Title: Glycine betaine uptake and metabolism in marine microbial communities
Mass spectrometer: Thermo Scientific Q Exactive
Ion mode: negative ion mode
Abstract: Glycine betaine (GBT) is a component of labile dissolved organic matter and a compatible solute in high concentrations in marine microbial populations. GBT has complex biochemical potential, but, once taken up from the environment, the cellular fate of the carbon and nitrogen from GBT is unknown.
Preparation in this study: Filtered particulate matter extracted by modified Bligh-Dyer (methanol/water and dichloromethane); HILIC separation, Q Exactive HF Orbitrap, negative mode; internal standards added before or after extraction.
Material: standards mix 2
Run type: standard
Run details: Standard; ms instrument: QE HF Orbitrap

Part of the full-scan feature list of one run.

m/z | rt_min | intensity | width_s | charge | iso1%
74.0235 | 8.01 | 7.9e4 | 8 | - | -
304.0540 | 8.03 | 3.6e5 | 16 | - | -
142.0500 | 8.03 | 2.5e5 | 12 | - | -
61.0360 | 8.03 | 2.1e5 | 28 | - | -
130.9563 | 8.03 | 5.3e4 | 8 | - | -
202.0718 | 8.04 | 2.8e5 | 23 | - | -
329.0841 | 8.04 | 8.3e4 | 19 | - | -
96.0080 | 8.04 | 7.3e4 | 10 | - | -
158.0615 | 8.06 | 2.1e5 | 20 | - | -
138.0191 | 8.06 | 1.3e5 | 21 | - | -
97.0648 | 8.06 | 9.4e4 | 19 | - | -
239.1403 | 8.06 | 6.3e4 | 8 | - | -
92.9269 | 8.07 | 7.8e5 | 15 | - | -
60.8696 | 8.07 | 5.5e5 | 10 | - | -
154.0867 | 8.07 | 8.1e4 | 8 | - | -
60.9567 | 8.09 | 2.1e5 | 15 | - | -
157.0053 | 8.09 | 1.1e5 | 13 | - | -
268.0773 | 8.10 | 8.2e5 | 24 | - | -
188.0923 | 8.10 | 1.9e5 | 26 | - | -
152.9950 | 8.10 | 1.1e5 | 15 | - | -
134.8640 | 8.12 | 6.3e5 | 88 | - | -
208.9344 | 8.12 | 4.7e5 | 15 | - | -
136.8621 | 8.12 | 3.0e5 | 85 | - | -
210.9314 | 8.12 | 2.3e5 | 12 | - | -
60.9792 | 8.12 | 1.7e5 | 34 | - | -
74.9607 | 8.12 | 1.1e5 | 33 | - | -
212.9605 | 8.12 | 8.7e4 | 14 | - | -
231.9458 | 8.12 | 7.4e4 | 6 | - | -
125.8988 | 8.12 | 5.2e4 | 8 | - | -
193.0503 | 8.13 | 9.2e4 | 21 | - | -
305.0566 | 8.13 | 6.9e4 | 6 | - | -
82.0286 | 8.15 | 1.4e5 | 33 | - | -
133.0510 | 8.15 | 1.4e5 | 15 | - | -
257.9394 | 8.16 | 2.1e5 | 32 | - | -
157.9074 | 8.16 | 1.6e5 | 27 | - | -
227.9007 | 8.16 | 1.4e5 | 15 | - | -
74.9926 | 8.16 | 1.2e5 | 13 | - | -
289.0933 | 8.18 | 4.4e5 | 10 | - | -
348.8700 | 8.18 | 1.1e5 | 21 | - | -
96.9763 | 8.18 | 1.0e5 | 20 | - | -
137.0234 | 8.18 | 5.8e4 | 6 | - | -
195.9813 | 8.19 | 1.3e5 | 30 | - | -
72.0079 | 8.19 | 9.0e4 | 8 | - | -
328.0809 | 8.23 | 5.7e5 | 24 | - | -
286.9124 | 8.23 | 1.6e5 | 9 | - | -
233.9429 | 8.23 | 9.3e4 | 18 | - | -
92.0494 | 8.23 | 6.3e4 | 41 | - | -
330.0780 | 8.24 | 2.2e5 | 13 | - | -
60.8696 | 8.26 | 3.6e5 | 6 | - | -
150.8859 | 8.26 | 6.5e4 | 15 | - | -
129.0912 | 8.27 | 1.0e5 | 34 | - | -
180.8589 | 8.27 | 7.1e4 | 13 | - | -
212.9478 | 8.29 | 1.3e5 | 32 | - | -
169.0976 | 8.29 | 8.1e4 | 25 | - | -
115.0026 | 8.29 | 5.5e4 | 12 | - | -
101.0316 | 8.30 | 2.0e5 | 8 | - | -
61.0093 | 8.32 | 8.5e4 | 8 | - | -
214.9450 | 8.32 | 6.8e4 | 18 | - | -
155.9103 | 8.34 | 2.2e5 | 25 | - | -
65.0134 | 8.34 | 1.4e5 | 10 | - | -
65.9972 | 8.34 | 1.2e5 | 7 | - | -
87.0188 | 8.34 | 7.6e4 | 13 | - | -
107.0352 | 8.35 | 8.5e5 | 5 | - | -
132.0557 | 8.35 | 7.4e5 | 5 | - | -
145.0510 | 8.35 | 4.2e5 | 4 | - | -
131.0353 | 8.35 | 4.2e5 | 4 | - | -
91.0290 | 8.35 | 4.1e5 | 4 | - | -
171.0670 | 8.35 | 3.3e5 | 3 | - | -
130.0401 | 8.35 | 3.2e5 | 4 | - | -
157.0512 | 8.35 | 3.0e5 | 5 | - | -
120.0557 | 8.35 | 2.5e5 | 5 | - | -
134.0351 | 8.35 | 2.4e5 | 4 | - | -
118.0400 | 8.35 | 2.3e5 | 5 | - | -
148.0507 | 8.35 | 2.3e5 | 4 | - | -
133.0510 | 8.35 | 2.0e5 | 5 | - | -
60.9568 | 8.35 | 1.7e5 | 17 | - | -
105.0447 | 8.35 | 1.6e5 | 11 | - | -
159.0668 | 8.35 | 1.5e5 | 4 | - | -
239.1129 | 8.35 | 4.8e4 | 18 | - | -
129.0547 | 8.35 | 4.8e4 | 9 | - | -
60.8696 | 8.37 | 4.4e5 | 8 | - | -
60.9829 | 8.40 | 5.2e5 | 11 | - | -
61.0360 | 8.40 | 1.5e5 | 10 | - | -
231.9457 | 8.40 | 8.7e4 | 26 | - | -
61.0004 | 8.41 | 7.0e5 | 7 | - | -
248.0539 | 8.43 | 1.6e5 | 65 | - | -
74.9926 | 8.44 | 7.7e4 | 32 | - | -
102.0549 | 8.44 | 7.6e4 | 15 | - | -
60.9667 | 8.46 | 8.0e5 | 13 | - | -
61.0166 | 8.46 | 5.4e5 | 14 | - | -
61.0032 | 8.46 | 4.3e5 | 5 | - | -
110.0349 | 8.46 | 1.4e5 | 16 | - | -
95.0240 | 8.46 | 1.1e5 | 22 | - | -
113.0346 | 8.46 | 6.0e4 | 9 | - | -
137.0234 | 8.46 | 4.8e4 | 7 | - | -
61.0004 | 8.48 | 6.4e5 | 7 | - | -
163.0618 | 8.48 | 1.3e5 | 11 | - | -
227.8972 | 8.48 | 1.1e5 | 16 | - | -
198.0781 | 8.48 | 9.1e4 | 16 | - | -
107.0240 | 8.48 | 8.0e4 | 25 | - | -
175.0620 | 8.48 | 7.9e4 | 11 | - | -
60.9835 | 8.49 | 4.6e5 | 11 | - | -
131.8890 | 8.49 | 1.8e5 | 23 | - | -
136.9905 | 8.49 | 5.1e4 | 13 | - | -
156.9970 | 8.51 | 3.9e5 | 54 | - | -
92.0242 | 8.51 | 3.1e5 | 8 | - | -
65.0133 | 8.51 | 2.6e5 | 9 | - | -
136.0506 | 8.51 | 2.2e5 | 8 | - | -
122.0350 | 8.51 | 1.5e5 | 12 | - | -
186.0780 | 8.51 | 1.3e5 | 11 | - | -
124.0506 | 8.51 | 1.2e5 | 42 | - | -
81.0446 | 8.51 | 1.1e5 | 25 | - | -
201.1129 | 8.51 | 1.1e5 | 12 | - | -
172.0277 | 8.51 | 9.2e4 | 6 | - | -
60.9578 | 8.51 | 8.9e4 | 10 | - | -
162.0666 | 8.51 | 7.9e4 | 15 | - | -
144.0558 | 8.51 | 7.3e4 | 9 | - | -
180.8591 | 8.51 | 6.7e4 | 33 | - | -
233.9430 | 8.51 | 6.4e4 | 13 | - | -
173.8281 | 8.51 | 4.6e4 | 8 | - | -
139.0255 | 8.52 | 2.6e5 | 29 | - | -
159.0667 | 8.52 | 1.4e5 | 12 | - | -
90.0085 | 8.52 | 7.1e4 | 8 | - | -
139.0216 | 8.54 | 6.9e4 | 28 | - | -
288.9096 | 8.55 | 6.5e4 | 21 | - | -
122.9748 | 8.55 | 5.4e4 | 8 | - | -
79.9561 | 8.57 | 2.0e5 | 27 | - | -
259.0600 | 8.58 | 2.7e5 | 23 | - | -
60.8696 | 8.58 | 2.0e5 | 5 | - | -
193.0501 | 8.58 | 5.2e4 | 10 | - | -
258.0638 | 8.60 | 1.3e5 | 13 | - | -
65.9972 | 8.60 | 1.2e5 | 5 | - | -
108.0192 | 8.60 | 1.1e5 | 11 | - | -
125.0347 | 8.60 | 1.0e5 | 15 | - | -
205.1595 | 8.60 | 9.1e4 | 18 | - | -
111.0189 | 8.60 | 8.7e4 | 15 | - | -
213.0727 | 8.60 | 7.9e4 | 13 | - | -
96.0080 | 8.60 | 7.3e4 | 12 | - | -
222.9698 | 8.60 | 6.0e4 | 26 | - | -
94.9239 | 8.61 | 9.5e5 | 37 | - | -
173.0117 | 8.61 | 1.7e5 | 8 | - | -
175.0087 | 8.61 | 7.6e4 | 6 | - | -
279.0516 | 8.61 | 5.1e4 | 7 | - | -
61.0008 | 8.63 | 5.6e5 | 15 | - | -
140.0179 | 8.63 | 3.5e5 | 26 | - | -
60.9782 | 8.63 | 9.8e4 | 31 | - | -
325.1846 | 8.63 | 6.2e4 | 6 | - | -
128.0091 | 8.63 | 4.4e4 | 6 | - | -
60.8696 | 8.64 | 3.0e5 | 3 | - | -
157.0053 | 8.64 | 9.6e4 | 25 | - | -
152.8828 | 8.64 | 5.6e4 | 18 | - | -
119.0339 | 8.64 | 5.4e4 | 17 | - | -
246.0573 | 8.66 | 3.7e5 | 75 | - | -
87.0188 | 8.66 | 6.7e4 | 11 | - | -
60.9832 | 8.68 | 5.4e5 | 14 | - | -
132.0557 | 8.68 | 4.4e5 | 5 | - | -
61.0018 | 8.68 | 2.6e5 | 7 | - | -
123.0553 | 8.68 | 6.8e4 | 30 | - | -
131.0354 | 8.69 | 1.9e5 | 10 | - | -
188.0153 | 8.69 | 1.7e5 | 16 | - | -
90.0085 | 8.69 | 8.4e4 | 8 | - | -
151.0388 | 8.69 | 6.5e4 | 14 | - | -
186.0183 | 8.71 | 4.6e5 | 14 | - | -
60.9998 | 8.71 | 3.0e5 | 14 | - | -
151.0253 | 8.71 | 2.2e5 | 20 | - | -
133.0146 | 8.71 | 1.9e5 | 14 | - | -
61.0175 | 8.72 | 2.9e5 | 18 | - | -
227.8996 | 8.72 | 7.2e4 | 13 | - | -
210.0590 | 8.72 | 6.3e4 | 16 | - | -
205.1594 | 8.75 | 5.9e4 | 16 | - | -
273.0986 | 8.75 | 5.2e4 | 12 | - | -
311.1690 | 8.75 | 4.8e4 | 7 | - | -
247.0606 | 8.75 | 3.5e4 | 9 | - | -
60.9667 | 8.77 | 5.4e5 | 8 | - | -
61.0166 | 8.77 | 5.3e5 | 6 | - | -
60.9832 | 8.77 | 5.0e5 | 4 | - | -
138.8592 | 8.77 | 5.0e4 | 36 | - | -
146.0239 | 8.78 | 3.1e4 | 7 | - | -
199.8046 | 8.80 | 7.5e5 | 4 | - | -
160.8412 | 8.80 | 4.4e5 | 4 | - | -
61.1146 | 8.80 | 3.1e5 | 18 | - | -
96.9210 | 8.80 | 1.8e5 | 52 | - | -
66.0086 | 8.80 | 1.6e5 | 3 | - | -
141.0549 | 8.80 | 6.2e4 | 28 | - | -
152.9950 | 8.81 | 3.2e5 | 11 | - | -
65.9972 | 8.81 | 9.6e4 | 7 | - | -
61.0273 | 8.81 | 9.2e4 | 5 | - | -
125.0346 | 8.81 | 6.6e4 | 26 | - | -
108.0191 | 8.81 | 5.6e4 | 9 | - | -
137.9396 | 8.81 | 4.7e4 | 27 | - | -
117.0545 | 8.81 | 3.3e4 | 10 | - | -
217.1081 | 8.83 | 6.1e4 | 12 | - | -
116.0468 | 8.85 | 1.9e5 | 11 | - | -
196.0643 | 8.85 | 1.1e5 | 71 | - | -
74.9607 | 8.85 | 5.7e4 | 5 | - | -
213.0729 | 8.85 | 5.4e4 | 11 | - | -
123.0078 | 8.85 | 4.5e4 | 5 | - | -
346.8914 | 8.85 | 3.4e4 | 14 | - | -
60.0081 | 8.86 | 9.0e5 | 7 | - | -
112.9981 | 8.86 | 2.4e5 | 98 | - | -
